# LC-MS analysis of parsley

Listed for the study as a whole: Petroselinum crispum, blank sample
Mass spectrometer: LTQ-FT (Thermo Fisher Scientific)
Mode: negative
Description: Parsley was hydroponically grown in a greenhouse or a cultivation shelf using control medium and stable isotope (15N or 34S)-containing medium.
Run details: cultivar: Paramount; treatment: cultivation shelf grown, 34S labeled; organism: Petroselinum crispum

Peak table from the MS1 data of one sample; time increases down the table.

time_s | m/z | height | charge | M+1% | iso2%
2461 | 965.3875 | 3.2e4 | 1 | 56 | -
2461 | 841.2048 | 2.7e4 | 1 | 50 | -
2461 | 895.4025 | 2.3e4 | - | - | -
2461 | 307.1397 | 2.2e4 | - | - | -
2463 | 973.3560 | 3.2e4 | 1 | 39 | -
2463 | 799.3033 | 2.6e4 | 1 | 38 | -
2463 | 573.2038 | 2.4e4 | - | - | -
2463 | 525.2190 | 2.4e4 | 1 | 27 | -
2465 | 951.3343 | 1.2e5 | 1 | 39 | 11
2465 | 513.1614 | 8.0e4 | 1 | 22 | -
2465 | 857.3091 | 5.8e4 | 1 | 43 | -
2465 | 777.2823 | 4.9e4 | 1 | 38 | 53
2465 | 761.2661 | 4.4e4 | 1 | 36 | -
2467 | 853.2986 | 6.9e4 | 1 | 33 | -
2467 | 811.2881 | 3.6e4 | 1 | 39 | -
2467 | 863.3190 | 2.3e4 | 1 | 53 | -
2469 | 683.2554 | 7.5e4 | 1 | 45 | -
2469 | 345.1555 | 6.7e4 | 1 | 18 | -
2469 | 469.1351 | 5.0e4 | - | - | -
2469 | 759.2716 | 3.6e4 | 1 | 37 | -
2469 | 879.4075 | 2.6e4 | 1 | 45 | -
2469 | 925.2618 | 2.4e4 | 1 | 41 | -
2469 | 473.1300 | 2.3e4 | - | - | -
2469 | 263.0924 | 2.3e4 | - | - | -
2471 | 337.0929 | 8.8e4 | 1 | 18 | -
2471 | 369.1190 | 6.0e4 | 1 | 16 | -
2471 | 489.0873 | 3.6e4 | 1 | 23 | -
2471 | 717.2607 | 3.6e4 | 1 | 39 | -
2471 | 833.3660 | 3.1e4 | 1 | 43 | -
2473 | 413.1089 | 1.1e5 | 1 | 17 | -
2473 | 377.1817 | 1.0e5 | - | - | -
2473 | 439.2183 | 4.3e4 | - | - | -
2473 | 629.2088 | 2.7e4 | - | - | -
2473 | 509.1303 | 2.2e4 | - | - | -
2474 | 731.2768 | 3.3e4 | 1 | 27 | -
2476 | 765.2823 | 3.5e4 | 1 | 39 | -
2476 | 825.3395 | 3.2e4 | 1 | 45 | 18
2476 | 867.3508 | 2.4e4 | 1 | 34 | -
2478 | 393.1766 | 9.6e4 | 1 | 17 | -
2478 | 517.1564 | 9.4e4 | 1 | 24 | -
2478 | 631.1881 | 2.9e4 | - | - | -
2482 | 491.1769 | 7.8e4 | 1 | 18 | -
2482 | 551.2347 | 7.6e4 | 1 | 27 | -
2482 | 391.1973 | 3.2e4 | 1 | 25 | -
2484 | 785.2507 | 3.0e4 | 1 | 45 | -
2484 | 471.2083 | 2.7e4 | - | - | -
2486 | 681.1669 | 2.8e4 | 1 | 44 | -
2490 | 679.1513 | 6.9e4 | 1 | 31 | -
2490 | 655.1513 | 5.7e4 | 1 | 35 | -
2490 | 607.2609 | 3.8e4 | 1 | 23 | -
2490 | 565.2503 | 2.9e4 | 1 | 25 | -
2491 | 463.2186 | 1.2e5 | 1 | 22 | -
2491 | 757.2772 | 4.1e4 | 1 | 29 | -
2491 | 465.2343 | 3.2e4 | - | - | -
2491 | 548.1248 | 2.7e4 | 1 | 19 | -
2491 | 543.2086 | 2.7e4 | 1 | 27 | -
2491 | 797.3450 | 2.3e4 | 1 | 51 | -
2493 | 381.1919 | 5.4e4 | 1 | 21 | -
2493 | 433.2081 | 3.7e4 | - | - | -
2495 | 791.3362 | 1.1e5 | 1 | 51 | -
2495 | 707.2926 | 9.9e4 | 1 | 42 | 9
2495 | 935.2472 | 9.7e4 | 1 | 40 | 11
2495 | 765.3190 | 9.1e4 | 1 | 36 | -
2495 | 493.1930 | 5.9e4 | 1 | 26 | -
2495 | 305.0866 | 2.7e4 | - | - | -
2497 | 657.2765 | 1.2e5 | 1 | 31 | -
2497 | 713.3035 | 5.9e4 | 1 | 38 | -
2497 | 561.1469 | 3.2e4 | - | - | -
2497 | 614.1833 | 2.3e4 | - | - | -
2497 | 690.9499 | 2.3e4 | - | - | -
2499 | 819.2937 | 1.2e5 | 1 | 34 | -
2499 | 631.1876 | 8.7e4 | 1 | 30 | -
2499 | 365.0516 | 6.0e4 | 1 | 15 | -
2499 | 877.3362 | 4.9e4 | 1 | 45 | -
2499 | 705.2620 | 4.8e4 | 1 | 32 | -
2499 | 641.3032 | 4.0e4 | 1 | 35 | -
2499 | 545.2248 | 3.2e4 | 1 | 30 | -
2499 | 423.1300 | 3.0e4 | - | - | -
2499 | 833.3090 | 2.4e4 | 1 | 54 | -
2502 | 469.1356 | 1.2e5 | 1 | 18 | -
2502 | 871.3259 | 5.2e4 | 1 | 50 | -
2502 | 130.2409 | 4.4e4 | - | - | -
2502 | 689.1498 | 3.6e4 | 1 | 26 | -
2502 | 673.1759 | 3.4e4 | 1 | 45 | -
2504 | 505.1934 | 8.4e4 | 1 | 27 | -
2504 | 704.1057 | 4.7e4 | 1 | 35 | -
2504 | 823.3263 | 3.2e4 | - | - | -
2504 | 1015.2528 | 2.4e4 | - | - | -
2506 | 652.1649 | 3.5e4 | - | - | -
2506 | 650.9997 | 3.1e4 | - | - | -
2506 | 671.2565 | 2.8e4 | - | - | -
2506 | 651.3849 | 2.8e4 | - | - | -
2506 | 674.4884 | 2.7e4 | - | - | -
2506 | 651.1232 | 2.7e4 | - | - | -
2506 | 507.1726 | 2.4e4 | - | - | -
2506 | 845.0863 | 2.3e4 | - | - | -
2506 | 459.1151 | 2.2e4 | - | - | -
2508 | 499.2405 | 1.2e5 | 1 | 24 | -
2508 | 325.0854 | 3.9e4 | - | - | -
2508 | 614.1547 | 3.8e4 | - | - | -
2508 | 651.1545 | 3.8e4 | - | - | -
2508 | 777.3202 | 3.7e4 | 1 | 40 | -
2508 | 690.9230 | 3.6e4 | - | - | -
2508 | 673.2259 | 3.5e4 | - | - | -
2508 | 849.3786 | 3.0e4 | 1 | 58 | -
2508 | 651.1439 | 2.8e4 | - | - | -
2508 | 651.2416 | 2.8e4 | 1 | 32 | -
2508 | 887.2485 | 2.8e4 | 1 | 57 | -
2508 | 1348.9413 | 2.8e4 | - | - | -
2508 | 482.1039 | 2.7e4 | - | - | -
2508 | 648.0638 | 2.7e4 | - | - | -
2508 | 651.2490 | 2.7e4 | 1 | 42 | -
2508 | 453.2348 | 2.7e4 | - | - | -
2508 | 789.6317 | 2.5e4 | - | - | -
2508 | 651.1337 | 2.5e4 | - | - | -
2508 | 911.2864 | 2.3e4 | - | - | -
2508 | 1343.9020 | 2.3e4 | - | - | -
2511 | 130.2410 | 8.6e4 | - | - | -
2511 | 827.2635 | 8.5e4 | 1 | 37 | -
2511 | 675.1522 | 4.9e4 | 1 | 52 | -
2511 | 560.3248 | 4.5e4 | - | - | -
2511 | 690.9357 | 4.4e4 | - | - | -
2511 | 1031.2161 | 4.3e4 | - | - | -
2511 | 717.2623 | 3.4e4 | 1 | 34 | -
2511 | 518.4665 | 3.2e4 | - | - | -
2511 | 483.0751 | 2.9e4 | - | - | -
2511 | 655.1447 | 2.5e4 | - | - | -
2511 | 130.4418 | 2.4e4 | - | - | -
2511 | 559.4532 | 2.4e4 | - | - | -
2511 | 560.7615 | 2.3e4 | - | - | -
2511 | 841.1333 | 2.2e4 | - | - | -
2513 | 799.2690 | 9.2e4 | 1 | 32 | -
2513 | 612.6506 | 6.4e4 | - | - | -
2513 | 614.7448 | 6.3e4 | - | - | -
2513 | 739.2115 | 5.9e4 | 1 | 42 | -
2513 | 516.9760 | 5.8e4 | - | - | -
2513 | 1124.1283 | 5.3e4 | - | - | -
2513 | 677.0278 | 5.1e4 | - | - | -
2513 | 977.2969 | 4.9e4 | 1 | 49 | -
2513 | 748.6496 | 4.8e4 | - | - | -
2513 | 845.3472 | 4.7e4 | 1 | 34 | -
2513 | 614.1663 | 4.6e4 | - | - | -
2513 | 561.1991 | 4.5e4 | - | - | -
2513 | 481.1365 | 4.0e4 | - | - | -
2513 | 563.8385 | 3.9e4 | - | - | -
2513 | 610.5705 | 3.7e4 | - | - | -
2513 | 675.7557 | 3.7e4 | - | - | -
2513 | 651.2294 | 3.5e4 | 1 | 25 | -
2513 | 846.0801 | 3.3e4 | - | - | -
2513 | 1069.3807 | 3.1e4 | - | - | -
2513 | 373.1870 | 3.1e4 | - | - | -
2513 | 959.3440 | 3.0e4 | 3 | 168 | -
2513 | 651.2349 | 3.0e4 | 1 | 29 | -
2513 | 650.9937 | 2.9e4 | - | - | -
2513 | 923.2564 | 2.9e4 | - | - | -
2513 | 518.8403 | 2.9e4 | 2 | 44 | -
2513 | 654.3511 | 2.8e4 | - | - | -
2513 | 919.3114 | 2.7e4 | - | - | -
2513 | 966.1329 | 2.7e4 | - | - | -
2513 | 1354.0190 | 2.7e4 | - | - | -
2513 | 671.9680 | 2.5e4 | - | - | -
2513 | 480.4937 | 2.4e4 | - | - | -
2513 | 518.0930 | 2.4e4 | - | - | -
2513 | 847.2900 | 2.2e4 | - | - | -
2515 | 419.1927 | 8.6e4 | 1 | 22 | -
2515 | 843.1050 | 8.3e4 | - | - | -
2515 | 964.8371 | 7.4e4 | - | - | -
2515 | 519.2148 | 7.1e4 | 1 | 29 | -
2515 | 962.2555 | 6.5e4 | - | - | -
2515 | 517.7201 | 6.5e4 | - | - | -
2515 | 750.2111 | 6.2e4 | - | - | -
2515 | 562.9559 | 6.0e4 | - | - | -
2515 | 562.0761 | 6.0e4 | - | - | -
2515 | 1120.6259 | 5.7e4 | - | - | -
2515 | 967.4322 | 5.3e4 | - | - | -
2515 | 747.0944 | 5.1e4 | - | - | -
2515 | 893.3115 | 4.8e4 | 1 | 43 | -
2515 | 652.2150 | 4.7e4 | - | - | -
2515 | 1127.6531 | 4.5e4 | - | - | -
2515 | 1122.3743 | 3.8e4 | - | - | -
2515 | 847.0763 | 3.7e4 | - | - | -
2515 | 1125.8881 | 3.6e4 | - | - | -
2515 | 552.7514 | 3.6e4 | - | - | -
2515 | 1015.3702 | 3.3e4 | - | - | -
2515 | 483.7248 | 3.2e4 | - | - | -
2515 | 615.7974 | 3.2e4 | - | - | -
2515 | 520.7181 | 2.3e4 | - | - | -
2515 | 1107.8139 | 2.3e4 | - | - | -
2515 | 502.5025 | 2.3e4 | - | - | -
2515 | 561.6374 | 2.3e4 | - | - | -
2515 | 562.5159 | 2.3e4 | - | - | -
2515 | 450.5077 | 2.2e4 | - | - | -
2515 | 1129.4231 | 2.2e4 | - | - | -
2517 | 769.2210 | 8.1e4 | 1 | 45 | -
2517 | 1035.2661 | 6.9e4 | 1 | 53 | -
2517 | 861.2842 | 6.7e4 | 1 | 48 | -
2517 | 835.3632 | 3.6e4 | 1 | 55 | -
2517 | 841.2423 | 3.3e4 | - | - | -
2517 | 479.8526 | 3.2e4 | - | - | -
2517 | 839.1710 | 3.1e4 | - | - | -
